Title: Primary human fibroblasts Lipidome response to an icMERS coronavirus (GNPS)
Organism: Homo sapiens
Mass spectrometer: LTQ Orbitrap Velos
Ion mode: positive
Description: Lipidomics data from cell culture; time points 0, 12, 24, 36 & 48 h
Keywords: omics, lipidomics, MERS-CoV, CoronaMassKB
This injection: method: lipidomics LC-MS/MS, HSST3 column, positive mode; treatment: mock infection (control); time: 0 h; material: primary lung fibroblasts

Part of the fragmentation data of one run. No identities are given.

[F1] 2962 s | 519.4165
281.068,6.43; 337.406,4.69; 358.367,5.53; 387.409,4.92; 415.488,5.49; 432.422,12.83
443.505,5.71; 459.510,9.12; 460.848,5.26; 461.510,6.99; 463.500,6.46; 501.520,100.00
502.443,6.88; 503.262,5.99

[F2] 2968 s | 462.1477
109.102,5.39; 112.031,4.71; 149.045,15.22; 220.743,4.92; 304.701,5.32; 341.018,12.35
342.018,43.41; 359.030,34.03; 360.029,100.00; 389.157,4.86; 395.802,4.88; 425.498,5.23
430.089,26.37; 445.448,5.23

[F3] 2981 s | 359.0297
90.974,67.91; 109.101,70.89; 141.972,66.55; 279.308,54.03; 303.265,72.14; 324.977,100.00
341.008,95.73

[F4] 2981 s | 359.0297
123.117,18.88; 163.169,8.56; 191.224,11.49; 197.223,7.95; 205.171,8.68; 260.081,9.64
271.201,14.02; 285.253,7.96; 299.363,14.40; 305.315,8.12; 315.079,8.48; 341.344,100.00
342.312,35.74; 343.128,9.33

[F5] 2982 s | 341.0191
91.057,4.35; 92.057,1.68; 106.901,1.72; 198.055,1.47; 242.280,1.38; 311.967,2.55
324.987,29.49; 325.987,100.00; 341.018,82.08

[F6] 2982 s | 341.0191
166.100,5.61; 209.157,3.72; 296.344,5.21; 324.400,19.77; 325.051,55.29; 326.015,100.00
327.088,49.69; 328.074,5.82

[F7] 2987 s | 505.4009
281.132,9.36; 283.108,7.76; 342.203,5.16; 343.314,4.52; 347.361,6.30; 361.441,3.83
379.391,4.67; 433.523,3.92; 445.483,9.28; 447.540,4.98; 461.461,5.58; 473.504,4.55
487.548,100.00; 497.148,9.32

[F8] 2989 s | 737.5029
123.040,3.31; 146.981,14.36; 184.073,42.33; 324.971,4.36; 364.329,3.12; 389.372,3.26
401.721,3.25; 414.832,3.25; 554.490,100.00; 605.372,11.24; 626.027,3.23; 639.438,12.16
661.434,9.26; 678.483,35.84

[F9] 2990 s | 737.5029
184.173,4.92; 255.211,4.18; 552.608,18.51; 554.544,5.56; 596.666,12.38; 639.623,14.99
677.615,10.58; 678.603,100.00; 679.577,62.94; 680.380,5.84; 681.558,5.04; 691.538,5.12
719.653,14.01; 720.696,5.20

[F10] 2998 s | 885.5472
264.979,3.40; 282.987,100.00; 283.726,4.64; 441.375,1.90; 603.618,51.90; 604.378,1.46
621.449,2.40; 625.595,68.02; 626.627,1.48; 643.700,8.34; 723.719,1.23; 867.657,3.36

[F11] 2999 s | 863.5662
577.728,4.47; 581.493,5.53; 603.724,5.71; 678.757,12.56; 713.742,3.01; 776.652,3.38
777.738,3.86; 778.672,100.00; 787.963,3.00; 803.840,7.86; 804.858,8.59; 805.658,4.78
831.775,6.82; 845.851,14.87

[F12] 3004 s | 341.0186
95.111,5.98; 109.055,5.91; 151.190,4.82; 209.172,5.13; 267.302,14.89; 281.172,13.35
285.276,34.23; 295.312,4.87; 299.331,10.09; 305.378,11.21; 322.195,11.74; 323.313,46.21
325.010,100.00; 325.952,15.29

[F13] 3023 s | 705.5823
184.075,100.00; 185.041,25.83; 186.025,6.90; 686.592,7.28; 687.690,14.05

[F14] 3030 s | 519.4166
181.204,4.29; 281.156,5.18; 421.503,3.66; 429.513,3.79; 435.524,5.39; 443.437,6.75
445.508,4.69; 461.430,14.45; 463.567,10.50; 483.584,6.40; 487.556,4.69; 501.474,100.00
502.374,17.74; 503.219,6.99

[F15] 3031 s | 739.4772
95.086,4.73; 109.102,2.91; 119.086,4.67; 121.102,4.26; 184.073,100.00; 185.077,12.55
203.180,3.86; 237.220,4.44; 311.258,22.55; 312.261,18.99; 598.491,48.29; 608.671,17.10
641.443,5.69; 647.418,10.41

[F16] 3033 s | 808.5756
184.038,100.00; 185.037,20.20; 185.986,7.09; 537.407,8.38; 620.667,3.57; 621.535,14.39
623.623,17.99; 648.557,4.12; 649.559,12.89; 650.555,23.00; 666.587,7.66; 749.663,3.64
762.688,7.37; 790.740,6.34

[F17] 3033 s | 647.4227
479.235,10.72; 535.298,70.75; 591.360,100.00; 647.423,68.36

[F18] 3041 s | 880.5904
184.042,100.00; 309.359,10.62; 614.579,13.61; 625.739,34.91; 768.546,10.45; 793.662,63.28
794.818,9.55; 804.685,26.10; 821.728,30.93; 822.633,15.32; 845.974,10.77; 848.731,16.56
862.848,52.44; 863.911,11.44

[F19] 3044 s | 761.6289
184.083,100.00; 185.095,24.11; 281.100,10.64; 282.057,10.57; 283.083,12.99; 284.159,8.22
431.215,7.90; 504.461,8.62; 505.221,23.12; 506.240,16.32; 576.729,54.79; 620.654,9.30
703.860,11.96; 743.843,23.06

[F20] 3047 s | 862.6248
502.604,1.47; 520.528,35.11; 538.582,10.41; 677.683,7.63; 682.586,1.09; 700.485,2.78
731.730,4.66; 826.787,1.20; 844.709,100.00; 845.785,4.40

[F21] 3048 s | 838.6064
184.095,1.05; 651.633,7.50; 652.643,10.82; 653.650,100.00; 697.569,28.69; 740.771,1.77
780.538,4.21; 820.737,1.71

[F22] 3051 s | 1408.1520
367.155,1.20; 685.649,2.49; 686.695,3.10; 703.668,56.59; 704.677,100.00; 705.662,49.80
717.798,3.64; 718.813,5.91; 719.722,1.51; 807.867,1.16; 885.842,2.53; 886.775,30.69
887.746,70.36; 888.725,44.65

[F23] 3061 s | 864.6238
522.764,10.16; 540.688,17.19; 651.820,7.86; 657.602,7.19; 679.697,100.00; 690.543,8.94
779.736,16.36; 788.860,6.95; 803.445,8.59; 804.825,7.43; 806.755,34.67; 832.789,13.00
846.750,71.97; 847.873,19.09

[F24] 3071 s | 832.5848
184.055,100.00; 184.775,4.15; 281.087,1.66; 355.104,10.18; 429.229,1.69; 520.536,1.59
570.385,1.80; 647.712,4.39; 649.728,2.21; 745.650,29.30; 747.714,3.74; 772.622,1.63
773.680,5.48; 814.903,6.16

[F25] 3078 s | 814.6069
184.064,7.49; 627.650,13.05; 628.655,14.92; 629.655,100.00; 630.602,1.55; 631.527,2.06
672.711,1.62; 673.650,67.04; 716.750,3.83; 729.599,10.28; 754.672,1.96; 755.643,10.17
771.599,1.55; 796.705,8.49

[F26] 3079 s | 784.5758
184.061,100.00; 185.025,22.96; 186.044,5.24; 207.969,21.01; 262.142,2.22; 577.631,20.89
599.614,9.74; 617.680,1.24; 686.630,11.49; 697.591,18.33; 724.605,5.53; 725.615,6.71
726.747,2.21; 766.752,1.87

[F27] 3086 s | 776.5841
184.040,100.00; 354.423,1.67; 392.355,1.88; 504.428,1.73; 512.459,2.55; 577.628,3.41
591.619,32.54; 635.618,84.28; 636.509,2.35; 717.580,3.51; 732.399,1.80; 733.360,8.15
757.699,1.88; 758.677,7.42

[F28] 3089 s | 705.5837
125.000,1.52; 184.073,100.00; 185.077,27.22; 186.078,11.40

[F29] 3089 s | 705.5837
184.125,100.00; 185.087,20.28; 186.053,7.80; 686.751,3.02; 687.762,14.20

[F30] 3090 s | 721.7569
93.070,1.15; 95.086,1.00; 104.107,1.19; 105.070,1.12; 107.086,1.26; 125.000,5.63
184.073,100.00; 185.077,20.40; 186.078,13.93; 187.081,1.69; 368.390,1.70

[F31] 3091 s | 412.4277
251.182,3.29; 301.216,20.81; 313.187,4.16; 352.437,9.08; 353.265,8.45; 370.370,14.44
376.324,3.99; 377.373,8.43; 384.447,16.42; 394.349,61.57; 395.317,56.98; 396.263,5.33
403.411,3.35; 412.424,100.00

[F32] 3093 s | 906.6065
184.082,20.84; 309.296,23.33; 310.237,44.38; 355.096,31.76; 429.064,68.95; 640.657,71.39
651.663,42.48; 652.506,22.52; 847.541,21.40; 861.390,20.39; 870.818,20.81; 874.651,51.46
888.835,100.00; 889.860,30.57

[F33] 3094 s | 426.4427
114.036,3.20; 295.285,5.13; 296.328,3.25; 310.383,3.34; 313.351,4.74; 338.394,3.28
340.383,4.07; 365.441,4.75; 367.322,4.23; 368.355,8.27; 394.432,3.90; 398.467,12.82
409.380,100.00; 410.389,7.97

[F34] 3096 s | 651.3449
181.218,1.37; 277.297,7.07; 295.266,63.53; 322.031,32.98; 341.321,2.23; 577.642,1.25
591.636,2.87; 593.621,1.39; 594.462,1.80; 595.483,4.12; 615.579,1.27; 631.928,1.46
632.819,6.66; 634.261,100.00

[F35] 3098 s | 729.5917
184.096,94.68; 523.608,1.63; 545.571,11.96; 546.527,6.39; 669.545,100.00; 670.568,69.97
671.500,3.91; 711.638,17.82; 712.646,2.30

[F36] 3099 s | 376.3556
94.128,1.19; 95.086,2.02; 106.898,2.24; 109.101,1.92; 162.189,1.42; 169.114,1.56
226.244,1.37; 273.182,1.23; 358.349,3.03; 376.355,100.00

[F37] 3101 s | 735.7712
125.000,1.91; 184.073,100.00; 185.077,15.39; 186.078,5.51; 368.389,31.08

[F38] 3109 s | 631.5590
267.286,9.25; 268.290,10.49; 271.263,8.84; 272.274,8.38; 289.254,10.17; 345.429,14.98
346.351,45.96; 347.313,42.86; 557.694,20.34; 571.557,14.45; 573.641,17.47; 574.601,7.63
613.591,100.00; 614.605,17.34

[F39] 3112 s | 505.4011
237.215,4.10; 255.148,4.53; 281.153,8.76; 293.216,4.64; 417.290,7.99; 443.445,4.42
445.318,4.27; 447.476,6.02; 449.543,15.33; 473.569,25.09; 478.484,4.55; 487.470,100.00
488.256,18.81; 497.246,7.34

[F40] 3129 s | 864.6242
109.101,7.62; 125.000,4.60; 146.982,10.33; 184.073,100.00; 185.077,10.24; 217.913,3.66
219.212,3.68; 235.087,4.01; 284.297,6.81; 300.742,4.33; 370.925,3.79; 522.523,11.69
665.116,3.52; 852.806,4.16

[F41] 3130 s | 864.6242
522.679,9.52; 540.630,100.00; 609.660,5.54; 679.793,24.34; 702.754,15.83; 723.731,10.13
732.687,15.26; 733.702,66.06; 779.774,5.43; 805.664,4.77; 806.741,8.49; 832.874,7.71
846.740,12.22; 847.730,5.34

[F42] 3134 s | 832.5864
184.040,100.00; 281.116,1.73; 355.111,10.53; 429.138,1.54; 503.201,2.60; 526.525,1.28
546.491,1.79; 577.647,2.22; 647.667,2.29; 745.613,11.96; 772.690,2.39; 773.672,11.52
814.840,2.19; 815.774,2.02

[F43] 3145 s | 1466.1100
732.679,80.37; 733.667,100.00; 734.639,31.71; 746.679,10.59; 747.699,14.97; 748.753,5.43
818.829,1.10; 915.684,3.92; 916.746,6.60; 917.770,1.88; 1406.348,4.04; 1407.314,3.20

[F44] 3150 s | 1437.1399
703.690,2.16; 704.848,4.60; 705.661,59.13; 706.585,1.76; 719.781,3.91; 732.652,100.00
733.640,3.31; 746.666,7.93; 835.840,1.49; 856.689,2.00; 888.725,2.08; 915.695,90.62
916.797,5.47; 917.853,1.01

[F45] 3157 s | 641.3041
249.241,4.10; 267.296,68.51; 340.057,27.27; 623.514,24.65; 624.373,100.00; 625.150,1.18

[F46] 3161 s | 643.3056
267.266,30.86; 268.327,9.84; 269.327,11.42; 340.063,6.30; 341.127,2.89; 342.057,11.10
587.510,1.40; 624.325,5.49; 625.039,3.72; 626.255,100.00

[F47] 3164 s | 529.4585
205.124,5.53; 283.335,10.33; 311.343,6.28; 328.391,9.06; 357.416,5.19; 471.478,19.73
473.512,17.15; 483.768,6.96; 487.403,8.81; 493.515,6.40; 510.594,22.98; 511.495,100.00
512.408,42.46; 520.603,8.72

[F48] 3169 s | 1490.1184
732.639,93.55; 733.649,3.90; 746.716,13.40; 756.708,2.58; 758.640,100.00; 759.578,1.93
772.637,14.45; 817.857,1.19; 856.745,1.09; 915.775,4.81; 941.863,5.63; 1431.311,5.92

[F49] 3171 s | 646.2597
460.429,14.17; 503.515,9.58; 548.740,8.32; 571.706,8.04; 572.630,6.80; 586.676,9.21
587.666,10.82; 590.461,9.88; 603.746,17.40; 604.669,8.71; 609.626,8.92; 627.698,62.78
628.631,82.18; 629.515,100.00

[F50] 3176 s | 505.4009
253.266,5.88; 283.137,6.27; 417.190,10.89; 445.502,6.21; 447.504,6.33; 449.356,14.90
459.160,5.94; 459.862,4.14; 469.560,8.69; 473.497,8.23; 477.512,4.62; 487.498,100.00
488.437,11.58; 497.264,7.32

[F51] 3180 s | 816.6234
183.972,8.25; 603.592,1.59; 629.726,8.65; 630.669,12.40; 631.643,56.79; 633.641,4.63
675.628,100.00; 718.673,1.63; 731.589,4.18; 757.530,21.22; 758.666,4.65; 780.781,1.71
798.745,7.45; 799.770,5.84

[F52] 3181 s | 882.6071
184.074,21.64; 605.701,10.65; 625.763,17.10; 626.655,43.80; 627.649,100.00; 795.716,16.69
797.719,8.84; 820.758,5.46; 822.796,12.95; 823.679,7.97; 824.737,5.04; 846.760,6.38
850.945,7.04; 864.773,16.82

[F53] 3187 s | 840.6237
309.256,1.93; 476.479,2.14; 586.313,2.20; 627.720,2.60; 653.602,5.47; 654.714,13.18
655.666,100.00; 657.644,2.19; 699.668,46.61; 755.701,16.70; 780.732,4.75; 781.581,5.81
782.774,6.18; 822.843,7.18

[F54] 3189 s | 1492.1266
732.676,76.12; 733.675,85.25; 734.664,21.70; 746.678,10.93; 747.760,12.56; 758.699,78.86
759.684,100.00; 760.680,29.03; 772.721,10.90; 773.721,13.40; 916.783,5.39; 942.755,6.36
1432.225,6.73; 1433.240,6.85

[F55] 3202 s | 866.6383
611.783,6.84; 625.631,5.45; 681.679,55.42; 683.605,9.86; 700.982,6.87; 725.752,10.62
735.832,10.35; 781.706,100.00; 782.631,5.72; 807.735,12.15; 808.795,24.84; 831.731,6.37
848.714,35.89; 849.683,7.92

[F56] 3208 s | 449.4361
239.201,18.84; 253.257,18.87; 267.210,25.42; 281.215,26.03; 291.191,16.02; 295.250,23.33
309.270,33.35; 323.273,26.22; 337.308,19.82; 351.339,22.68; 365.348,27.29; 393.438,16.20
403.477,16.83; 431.473,100.00

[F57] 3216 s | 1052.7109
269.267,89.31; 297.355,20.83; 309.261,74.12; 548.796,21.75; 565.990,7.98; 796.611,10.02
873.121,8.58; 890.848,21.03; 910.789,8.51; 929.282,8.29; 1006.811,7.78; 1020.876,27.47
1034.845,100.00; 1036.036,28.54

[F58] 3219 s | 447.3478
99.105,10.69; 141.102,56.93; 149.032,4.45; 289.150,100.00; 289.912,2.89; 307.229,25.29
431.191,5.89

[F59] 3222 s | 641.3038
249.280,2.32; 267.210,47.90; 309.270,21.88; 339.999,16.19; 420.392,2.10; 421.418,2.96
528.433,3.27; 529.412,5.88; 583.311,5.87; 584.389,30.79; 585.415,50.15; 594.655,3.76
622.660,11.88; 624.199,100.00

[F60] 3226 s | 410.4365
102.047,11.44; 137.097,6.32; 284.309,15.28; 296.289,8.98; 341.384,11.00; 350.389,9.75
352.397,9.59; 354.291,9.54; 368.402,28.22; 369.188,5.29; 374.360,13.92; 375.335,14.31
392.409,100.00; 393.354,32.86

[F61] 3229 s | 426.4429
212.146,5.23; 259.168,23.03; 278.337,3.81; 325.144,4.84; 366.270,5.52; 381.741,4.40
382.435,5.55; 384.383,3.52; 391.440,6.75; 394.457,3.69; 396.471,12.21; 398.423,3.89
408.402,88.72; 409.372,100.00

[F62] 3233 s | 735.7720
99.989,1.31; 106.918,1.38; 119.085,1.54; 184.073,100.00; 185.077,25.32; 186.077,25.07
187.081,6.63; 219.250,1.57; 255.230,1.74; 260.747,1.37; 350.250,1.52; 368.389,72.31
369.392,67.29; 387.290,7.24

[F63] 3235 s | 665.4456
95.086,8.09; 133.086,10.89; 184.073,100.00; 185.077,9.82; 222.870,6.97; 260.941,6.09
304.682,6.96; 309.279,91.31; 310.281,9.43; 352.394,9.33; 371.048,8.42; 496.267,10.96
497.271,14.40; 648.547,16.69

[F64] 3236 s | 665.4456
184.031,12.51; 309.376,34.08; 370.986,8.43; 553.564,7.42; 591.596,9.17; 605.755,10.44
607.669,25.79; 608.499,35.28; 609.550,68.28; 629.630,14.20; 630.692,42.07; 646.665,24.94
647.613,100.00; 648.644,26.47

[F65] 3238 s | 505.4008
221.209,8.82; 239.275,6.31; 249.263,3.88; 281.162,5.36; 283.180,21.42; 343.224,9.53
355.107,18.14; 417.266,8.99; 445.381,4.53; 449.534,6.81; 469.540,8.74; 475.557,6.52
487.579,100.00; 497.420,8.84

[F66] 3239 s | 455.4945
187.196,19.93; 203.185,9.65; 218.210,10.08; 339.383,14.37; 381.432,9.83; 385.428,11.01
394.476,32.45; 397.397,16.93; 399.392,22.53; 413.331,8.12; 423.453,10.37; 427.432,8.31
437.424,100.00; 438.430,85.22

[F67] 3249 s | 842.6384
95.085,2.93; 109.101,2.86; 146.982,12.57; 184.073,100.00; 227.201,5.28; 277.218,3.70
281.247,8.98; 307.263,5.20; 311.294,70.17; 637.524,5.16; 657.578,8.12; 659.500,33.25
701.551,8.48; 783.488,3.38

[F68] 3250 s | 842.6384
311.334,18.38; 481.468,2.37; 655.737,10.16; 656.697,15.12; 657.658,100.00; 658.323,3.32
659.562,7.50; 701.651,39.23; 755.688,2.44; 782.735,3.53; 783.683,44.58; 784.767,6.74
824.843,14.18; 825.992,4.74

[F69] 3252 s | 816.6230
184.071,12.19; 561.829,2.03; 629.671,9.66; 630.703,11.33; 631.684,81.01; 632.583,2.30
675.674,100.00; 676.375,4.17; 718.741,3.54; 756.712,1.95; 757.624,8.94; 773.702,5.91
798.752,10.69; 799.799,6.62

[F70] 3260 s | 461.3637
99.099,29.70; 113.126,6.95; 141.092,62.49; 149.077,11.32; 155.084,50.70; 195.241,4.78
288.023,6.60; 289.146,100.00; 303.125,99.51; 307.199,36.59; 321.250,33.38; 403.349,3.97
405.398,36.05; 443.483,41.19

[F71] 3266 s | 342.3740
163.895,5.03; 170.173,4.65; 178.229,10.13; 189.196,6.01; 255.216,6.93; 282.353,9.23
283.274,5.49; 298.364,4.71; 300.322,13.23; 307.363,9.31; 323.333,11.55; 325.096,100.00
326.167,9.24; 327.144,11.14

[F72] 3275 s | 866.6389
505.478,10.64; 506.510,10.43; 609.669,12.66; 610.639,42.48; 611.642,78.52; 681.794,100.00
768.909,6.59; 781.729,19.06; 806.661,11.57; 807.783,7.39; 808.717,8.84; 834.664,14.03
848.696,44.92; 849.712,12.77

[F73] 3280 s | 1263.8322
637.500,17.02; 923.785,26.34; 956.016,15.87; 956.769,71.63; 970.016,22.51; 970.792,16.41
971.822,54.05; 972.917,100.00; 978.155,23.32; 1077.072,13.60; 1129.239,24.95; 1131.142,18.40
1203.930,22.33; 1245.895,51.61

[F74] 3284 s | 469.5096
149.139,6.26; 217.202,6.88; 271.245,4.69; 284.314,7.60; 329.208,32.34; 381.172,5.18
409.729,5.66; 424.373,5.93; 434.497,10.84; 437.425,14.32; 451.483,93.62; 452.500,100.00
453.416,4.98; 455.385,12.51

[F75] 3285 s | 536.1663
149.045,50.98; 167.056,16.58; 221.085,10.83; 223.064,10.55; 225.043,3.58; 239.095,6.82
281.052,58.35; 299.062,100.00; 326.966,4.51; 341.019,7.93; 344.977,20.50; 359.029,16.25
415.037,45.46; 503.108,2.89

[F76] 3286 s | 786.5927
184.068,100.00; 185.040,22.77; 186.059,5.71; 367.338,1.01; 521.297,1.42; 645.683,1.13
726.625,1.69; 727.606,3.18; 743.669,10.75

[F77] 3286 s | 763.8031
95.085,1.79; 106.893,1.98; 164.008,3.85; 184.073,86.57; 185.077,17.91; 186.078,5.88
262.777,1.75; 327.177,1.84; 382.404,100.00; 387.290,2.03; 388.293,3.23; 403.721,1.72
546.672,1.76; 578.523,5.67

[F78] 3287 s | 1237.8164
774.580,33.81; 794.628,27.38; 829.635,100.00; 830.720,84.68; 929.992,46.51; 930.877,34.01
940.670,75.31; 978.682,37.35; 1048.106,28.73; 1052.770,49.90; 1109.123,50.72; 1141.588,27.79
1163.266,28.42; 1219.797,58.04

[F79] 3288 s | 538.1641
149.045,88.77; 151.042,21.75; 167.056,27.08; 223.065,12.56; 281.052,48.05; 282.052,21.12
283.049,54.00; 299.062,81.01; 300.063,41.11; 301.059,100.00; 344.977,14.18; 346.975,33.72
361.027,19.92; 417.035,63.23

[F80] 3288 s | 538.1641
281.134,9.22; 282.121,5.44; 283.118,11.91; 504.435,6.71; 505.259,39.33; 520.372,19.21
521.225,100.00

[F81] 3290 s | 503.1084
147.066,4.57; 149.045,100.00; 167.056,32.25; 221.084,20.12; 225.043,1.72; 239.095,12.98
281.052,47.29; 299.062,89.70; 326.966,8.47; 341.018,11.57; 344.977,49.46; 359.029,22.35
399.007,2.27; 415.037,43.99

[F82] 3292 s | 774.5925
184.049,100.00; 185.035,24.52; 186.042,5.81; 385.317,4.83; 390.294,15.39; 650.672,1.35
730.676,1.51; 756.705,6.62

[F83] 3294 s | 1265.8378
309.343,100.00; 441.463,16.41; 485.697,31.79; 710.812,18.10; 766.683,28.15; 849.815,17.30
959.068,18.31; 968.937,50.88; 1001.600,22.05; 1119.892,22.11; 1192.180,18.76; 1207.928,27.39
1248.214,90.67; 1249.075,34.64

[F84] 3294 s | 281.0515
251.002,0.60; 265.020,12.27; 267.000,3.20; 281.052,100.00

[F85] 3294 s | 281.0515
169.170,6.57; 181.216,6.86; 183.204,6.81; 205.186,6.35; 207.156,33.40; 221.242,12.77
235.288,6.40; 237.292,7.39; 245.300,15.12; 253.213,6.79; 263.254,100.00; 264.207,7.03
265.093,7.47; 267.118,14.86

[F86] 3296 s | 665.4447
184.044,6.19; 535.427,6.03; 553.495,7.47; 589.526,8.43; 591.618,11.00; 605.595,10.57
607.673,14.90; 608.487,15.81; 609.507,100.00; 629.712,9.44; 630.664,33.59; 646.818,16.83
647.727,66.25; 648.561,24.08

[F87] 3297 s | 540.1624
149.045,59.67; 151.042,44.58; 167.055,18.84; 283.048,60.24; 284.049,19.48; 285.046,19.93
299.062,28.00; 300.062,29.89; 301.059,100.00; 302.060,36.28; 303.057,42.06; 417.035,23.13
418.035,19.33; 419.033,62.61

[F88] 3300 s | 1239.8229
309.264,41.11; 531.395,29.81; 622.439,50.91; 699.490,45.16; 891.887,29.51; 967.809,33.40
994.550,32.40; 1052.983,29.32; 1092.283,49.12; 1135.447,40.80; 1180.068,100.00; 1181.869,50.24
1222.279,29.49; 1230.989,41.50

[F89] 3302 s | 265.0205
132.127,52.59; 133.137,44.43; 135.009,10.61; 180.170,8.63; 204.176,8.47; 205.206,18.03
209.226,6.84; 215.275,6.80; 219.171,21.68; 223.125,11.61; 229.213,9.55; 237.208,10.04
247.172,100.00; 247.836,6.26

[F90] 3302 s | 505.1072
149.045,100.00; 151.042,27.88; 167.056,29.00; 221.085,12.39; 281.051,27.10; 283.049,35.33
299.062,53.86; 300.063,21.30; 301.060,68.41; 344.976,12.49; 346.975,36.47; 361.027,21.78
416.038,11.88; 417.035,86.23

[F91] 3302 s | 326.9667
98.984,2.74; 153.070,2.74; 215.070,1.52; 229.102,1.33; 233.037,5.17; 251.048,1.68
296.916,0.81; 311.941,2.62; 326.966,100.00
